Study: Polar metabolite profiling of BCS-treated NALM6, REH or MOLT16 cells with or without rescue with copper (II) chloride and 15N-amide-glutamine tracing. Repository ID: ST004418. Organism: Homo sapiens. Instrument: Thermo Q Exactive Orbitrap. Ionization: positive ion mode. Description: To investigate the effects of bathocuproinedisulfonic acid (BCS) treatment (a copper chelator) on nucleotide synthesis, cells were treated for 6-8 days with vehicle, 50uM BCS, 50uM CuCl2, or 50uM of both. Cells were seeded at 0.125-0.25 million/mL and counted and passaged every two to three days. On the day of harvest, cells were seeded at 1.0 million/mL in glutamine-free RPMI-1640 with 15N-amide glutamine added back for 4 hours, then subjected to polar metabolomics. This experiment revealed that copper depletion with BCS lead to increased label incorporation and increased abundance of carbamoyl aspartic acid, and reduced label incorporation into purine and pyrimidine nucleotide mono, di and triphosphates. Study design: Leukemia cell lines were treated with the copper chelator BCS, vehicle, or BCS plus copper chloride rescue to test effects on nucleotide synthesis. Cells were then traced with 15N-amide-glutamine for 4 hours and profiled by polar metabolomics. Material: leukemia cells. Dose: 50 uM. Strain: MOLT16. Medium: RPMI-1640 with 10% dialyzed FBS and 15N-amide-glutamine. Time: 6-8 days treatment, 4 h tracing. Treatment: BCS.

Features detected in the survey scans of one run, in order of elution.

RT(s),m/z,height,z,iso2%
245,215.066,8.5e5,-,-
245,428.950,3.0e5,-,-
245,190.071,1.3e5,-,-
245,90.218,9.9e4,-,-
245,313.142,9.6e4,-,-
247,162.076,9.0e5,-,-
247,112.039,2.6e5,-,-
247,214.119,2.0e5,-,-
248,157.097,7.0e5,-,-
248,302.105,2.7e5,-,-
248,285.053,2.7e5,-,-
248,450.972,1.8e5,-,-
248,226.118,1.1e5,-,-
248,266.112,9.4e4,-,-
248,93.549,8.9e4,-,-
250,257.062,7.6e5,-,-
250,842.945,7.3e5,-,-
250,413.982,6.6e5,-,-
250,155.045,4.4e5,-,-
250,164.056,2.5e5,-,-
250,455.121,2.2e5,-,-
250,369.109,1.4e5,-,-
250,436.932,1.4e5,-,-
250,102.091,9.6e4,-,-
251,121.076,5.1e5,-,-
251,146.045,2.3e5,-,-
251,173.056,1.9e5,-,-
251,371.107,1.6e5,-,-
251,290.240,1.4e5,-,-
251,416.099,1.1e5,-,-
252,446.111,4.5e5,-,-
252,257.054,1.5e5,-,-
252,202.082,1.0e5,-,-
254,257.065,8.5e5,-,-
254,258.073,7.1e5,-,-
254,137.059,1.7e5,-,-
254,790.555,1.3e5,-,-
254,904.588,1.0e5,-,-
255,217.082,4.4e5,-,-
255,74.060,3.0e5,-,-
255,303.070,2.7e5,-,-
255,199.072,2.6e5,-,-
255,154.074,1.9e5,-,-
255,158.190,1.7e5,-,-
255,127.033,1.2e5,-,-
255,156.085,1.0e5,-,-
257,83.060,6.6e5,-,-
257,156.066,5.4e5,-,-
257,104.071,4.2e5,-,-
257,268.092,2.8e5,-,-
257,308.096,2.1e5,-,-
257,84.509,1.6e5,-,-
257,191.067,1.4e5,-,-
257,257.112,1.2e5,-,-
258,442.037,6.2e5,-,-
258,140.082,5.6e5,-,-
258,112.087,5.5e5,-,-
258,393.285,4.5e5,-,-
258,136.087,3.9e5,-,-
258,101.071,3.2e5,-,-
258,170.093,2.5e5,-,-
258,73.076,2.4e5,-,-
258,90.547,2.3e5,-,-
258,150.103,2.2e5,-,-
258,202.108,2.2e5,-,-
258,131.082,2.1e5,-,-
258,126.066,1.8e5,-,-
258,138.066,1.8e5,-,-
258,129.103,1.8e5,-,-
258,164.082,1.7e5,-,-
258,170.118,1.4e5,-,-
258,256.175,1.4e5,-,-
258,239.078,1.4e5,-,-
258,182.092,1.3e5,-,-
258,247.087,1.2e5,-,-
258,361.123,1.2e5,-,-
258,754.565,1.2e5,-,-
258,277.073,1.1e5,-,-
258,146.081,1.0e5,-,-
258,341.116,9.4e4,-,-
258,378.074,8.9e4,-,-
260,818.928,1.7e5,-,-
260,163.112,1.0e5,-,-
261,491.983,6.6e5,-,-
261,258.060,2.5e5,-,-
261,252.097,1.9e5,-,-
261,281.098,1.6e5,-,-
261,90.217,1.4e5,-,-
261,283.078,1.3e5,-,-
263,89.995,4.2e5,-,-
263,272.076,1.7e5,-,-
263,243.049,1.6e5,-,-
263,188.056,1.6e5,-,-
263,178.159,1.6e5,-,-
263,298.102,1.5e5,-,-
263,293.076,1.3e5,-,-
264,234.097,1.9e5,-,-
264,201.051,1.9e5,-,-
264,403.118,8.5e4,-,-
265,203.055,7.7e5,-,-
265,286.091,3.5e5,-,-
265,241.155,2.6e5,-,-
265,127.039,2.4e5,-,-
265,251.185,1.7e5,-,-
265,355.004,1.6e5,-,-
265,128.034,1.5e5,-,-
265,281.139,1.5e5,-,-
265,309.226,1.4e5,-,-
265,184.097,9.4e4,-,-
265,336.023,9.3e4,-,-
265,211.169,9.2e4,-,-
267,168.089,1.5e5,-,-
267,328.121,1.3e5,-,-
267,214.180,1.2e5,-,-
268,147.055,1.2e5,-,-
268,199.144,1.1e5,-,-
268,188.092,1.1e5,-,-
268,242.066,1.1e5,-,-
270,398.976,2.1e5,-,-
270,148.087,1.5e5,-,-
270,356.107,1.2e5,-,-
270,138.092,1.0e5,-,-
270,237.164,1.0e5,-,-
270,721.590,9.7e4,-,-
270,413.098,9.3e4,-,-
271,116.071,1.2e5,-,-
271,295.091,8.9e4,-,-
273,245.095,3.7e5,-,-
273,242.175,7.7e4,-,-
274,347.107,2.1e5,-,-
274,113.023,1.3e5,-,-
274,367.076,1.1e5,-,-
274,227.085,1.0e5,-,-
274,299.086,9.6e4,-,-
274,157.050,9.6e4,-,-
274,146.118,8.8e4,-,-
274,194.118,7.4e4,-,-
276,221.121,3.9e5,-,-
276,259.092,2.5e5,-,-
276,363.083,1.4e5,-,-
276,220.112,1.2e5,-,-
276,126.074,8.9e4,-,-
277,255.043,4.6e5,-,-
277,414.042,3.9e5,-,-
277,158.045,2.2e5,-,-
277,193.090,1.3e5,-,-
277,396.959,1.3e5,-,-
277,228.232,1.2e5,-,-
277,271.044,1.2e5,-,-
277,209.154,8.7e4,-,-
277,154.074,7.7e4,-,-
278,160.061,1.1e5,-,-
280,576.004,4.7e5,-,-
280,124.087,4.5e5,-,-
280,196.108,1.4e5,-,-
280,168.090,1.2e5,-,-
280,163.076,9.1e4,-,-
280,267.060,8.7e4,-,-
280,413.917,8.1e4,-,-
280,128.143,7.2e4,-,-
281,245.113,2.7e5,-,-
281,818.927,1.3e5,-,-
281,300.200,1.2e5,-,-
281,140.071,1.1e5,-,-
281,247.087,1.0e5,-,-
283,140.082,2.0e5,-,-
283,328.110,1.2e5,-,-
284,83.060,5.6e5,-,-
284,212.103,1.7e5,-,-
284,274.091,1.3e5,-,-
284,167.034,9.3e4,-,-
284,136.039,7.9e4,-,-
286,230.113,3.5e5,-,-
286,187.108,1.4e5,-,-
286,203.062,1.0e5,-,-
286,537.193,9.7e4,-,-
286,123.080,7.8e4,-,-
287,810.004,2.8e5,-,-
287,546.030,2.3e5,-,-
287,594.030,1.8e5,-,-
287,175.117,1.6e5,-,-
287,120.083,1.3e5,-,-
287,180.066,1.3e5,-,-
287,447.113,9.4e4,-,-
287,215.075,9.0e4,-,-
287,245.076,8.6e4,-,-
287,266.113,7.6e4,-,-
289,149.064,7.8e5,-,-
289,103.054,2.0e5,-,-
289,604.057,1.9e5,-,-
289,184.007,1.4e5,-,-
289,132.066,1.0e5,-,-
289,130.123,7.3e4,-,-
290,89.995,5.4e5,-,-
290,124.085,3.8e5,-,-
290,118.065,3.8e5,-,-
290,562.056,3.2e5,-,-
290,572.084,3.0e5,-,-
290,274.103,2.2e5,-,-
290,174.057,2.0e5,-,-
